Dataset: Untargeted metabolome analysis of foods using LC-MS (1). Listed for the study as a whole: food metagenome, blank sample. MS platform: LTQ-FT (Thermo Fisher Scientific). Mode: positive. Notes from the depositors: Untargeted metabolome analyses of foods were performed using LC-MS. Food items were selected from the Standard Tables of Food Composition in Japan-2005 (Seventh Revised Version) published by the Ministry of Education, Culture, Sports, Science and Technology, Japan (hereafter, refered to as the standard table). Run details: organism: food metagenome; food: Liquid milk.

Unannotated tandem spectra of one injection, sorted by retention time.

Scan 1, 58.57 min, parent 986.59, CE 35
Vs (50-100%): 742.427 / 918.306 / 947.023 / 947.715 / 965.976 / 967.211 / 968.850. S (15-50%): 647.341 / 958.092 / 969.798.

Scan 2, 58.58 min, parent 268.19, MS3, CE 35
Vs (50-100%): 212.024. M (4-15%): 252.201. W (0-4%): 213.266.

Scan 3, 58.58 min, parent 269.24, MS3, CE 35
Vs (50-100%): 213.056. S (15-50%): 212.133. M (4-15%): 253.184. W (0-4%): 158.246 / 197.270.

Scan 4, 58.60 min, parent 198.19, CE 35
Vs (50-100%): 82.999 / 94.872 / 97.015 / 120.982 / 125.094. S (15-50%): 78.919 / 107.018 / 110.980 / 114.020 / 180.180.

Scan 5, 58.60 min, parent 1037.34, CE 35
Vs (50-100%): 967.113 / 983.600. S (15-50%): 968.572 / 987.126 / 990.062 / 1018.556. M (4-15%): 397.297 / 531.041 / 951.350 / 978.983.

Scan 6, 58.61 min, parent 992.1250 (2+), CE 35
Vs (50-100%): 1956.055 / 1969.129. S (15-50%): 1003.212 / 1015.583 / 1069.048 / 1075.084 / 1244.722 / 1918.322 / 1964.486 / 1979.969.

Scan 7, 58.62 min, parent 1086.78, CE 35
Vs (50-100%): 1043.740. S (15-50%): 845.953. M (4-15%): 389.853 / 1043.054. W (0-4%): 736.906.

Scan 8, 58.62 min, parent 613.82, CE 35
Vs (50-100%): 590.282 / 595.318. S (15-50%): 307.156 / 343.292 / 345.266 / 375.244 / 434.408 / 499.056.

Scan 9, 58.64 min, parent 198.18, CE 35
Vs (50-100%): 97.015 / 111.016 / 120.934. S (15-50%): 68.890 / 95.000 / 100.077 / 107.061 / 113.898 / 156.206 / 180.052.

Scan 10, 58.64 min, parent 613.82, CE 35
Vs (50-100%): 349.206 / 437.033 / 500.271 / 577.965 / 605.352. S (15-50%): 283.199 / 383.031 / 400.981 / 577.166 / 596.457.

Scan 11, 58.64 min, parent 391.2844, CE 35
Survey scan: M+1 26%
Vs (50-100%): 149.051. S (15-50%): 150.096 / 166.915 / 167.988 / 178.869 / 260.762 / 279.907 / 343.119 / 374.437 / 379.835.

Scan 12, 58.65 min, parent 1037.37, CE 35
Vs (50-100%): 816.613 / 967.220 / 1008.020. S (15-50%): 389.697 / 627.785 / 793.649 / 794.797 / 982.271 / 1019.756. M (4-15%): 907.542.

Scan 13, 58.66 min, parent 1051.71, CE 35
Vs (50-100%): 541.338 / 1033.859 / 1034.480. S (15-50%): 890.407.

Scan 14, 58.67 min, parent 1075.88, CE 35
Vs (50-100%): 725.820 / 754.956 / 1053.555. S (15-50%): 1046.616. M (4-15%): 324.256 / 849.471.

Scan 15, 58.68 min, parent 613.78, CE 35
Vs (50-100%): 385.231 / 602.130. S (15-50%): 413.300 / 457.340 / 518.970 / 570.236 / 577.355 / 578.567 / 594.777.

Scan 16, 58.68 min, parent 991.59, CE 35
Vs (50-100%): 844.158 / 976.404. S (15-50%): 719.053 / 905.106 / 925.536 / 956.038. M (4-15%): 356.732 / 928.252 / 955.013 / 974.577.

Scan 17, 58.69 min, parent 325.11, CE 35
Vs (50-100%): 268.179. S (15-50%): 269.250. M (4-15%): 288.820 / 307.260. W (0-4%): 212.146.

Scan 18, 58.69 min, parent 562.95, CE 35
Vs (50-100%): 410.213 / 490.693 / 523.613. S (15-50%): 283.256 / 299.211 / 395.482 / 421.113 / 509.375 / 527.026 / 534.155.

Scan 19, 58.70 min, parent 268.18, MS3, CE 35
Vs (50-100%): 212.092. W (0-4%): 213.312.

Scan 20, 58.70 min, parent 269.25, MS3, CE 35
Vs (50-100%): 213.114. S (15-50%): 212.229. M (4-15%): 185.064 / 253.267. W (0-4%): 166.980.

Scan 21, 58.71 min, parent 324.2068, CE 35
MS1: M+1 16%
Vs (50-100%): 268.133. W (0-4%): 212.140.

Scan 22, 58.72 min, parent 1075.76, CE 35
Vs (50-100%): 1062.204. S (15-50%): 685.297 / 1024.252. M (4-15%): 812.294 / 930.493 / 1025.073 / 1034.751.

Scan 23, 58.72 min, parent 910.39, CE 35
Vs (50-100%): 892.102. M (4-15%): 325.066 / 620.416 / 823.230 / 842.477 / 882.903. W (0-4%): 838.578.

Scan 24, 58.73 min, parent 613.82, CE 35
Vs (50-100%): 493.534 / 595.267 / 596.419. S (15-50%): 328.217 / 383.268 / 459.420 / 473.794 / 497.049 / 560.157 / 567.206.

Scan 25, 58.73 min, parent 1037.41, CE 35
Vs (50-100%): 922.850 / 960.787 / 995.632. S (15-50%): 934.190 / 961.547 / 1015.567 / 1019.839. M (4-15%): 667.367 / 742.805 / 1000.682.

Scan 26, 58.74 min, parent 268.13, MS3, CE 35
Vs (50-100%): 212.063. M (4-15%): 252.216.

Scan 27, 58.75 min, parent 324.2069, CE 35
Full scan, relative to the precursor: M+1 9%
Vs (50-100%): 268.119. W (0-4%): 212.026.

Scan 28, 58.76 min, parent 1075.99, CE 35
Vs (50-100%): 632.991 / 1054.752. S (15-50%): 449.819 / 689.553 / 699.898 / 791.909 / 852.374 / 898.925 / 1027.711 / 1037.341.

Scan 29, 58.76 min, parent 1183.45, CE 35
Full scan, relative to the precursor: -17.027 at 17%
Vs (50-100%): 1151.750. S (15-50%): 517.864 / 742.576 / 754.568 / 944.831 / 1013.987 / 1150.564 / 1152.805. M (4-15%): 825.515 / 1165.644.

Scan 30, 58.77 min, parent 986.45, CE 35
Vs (50-100%): 870.642. S (15-50%): 744.494 / 786.042 / 837.193 / 855.330 / 891.785 / 915.089 / 937.835. M (4-15%): 624.365 / 916.841.
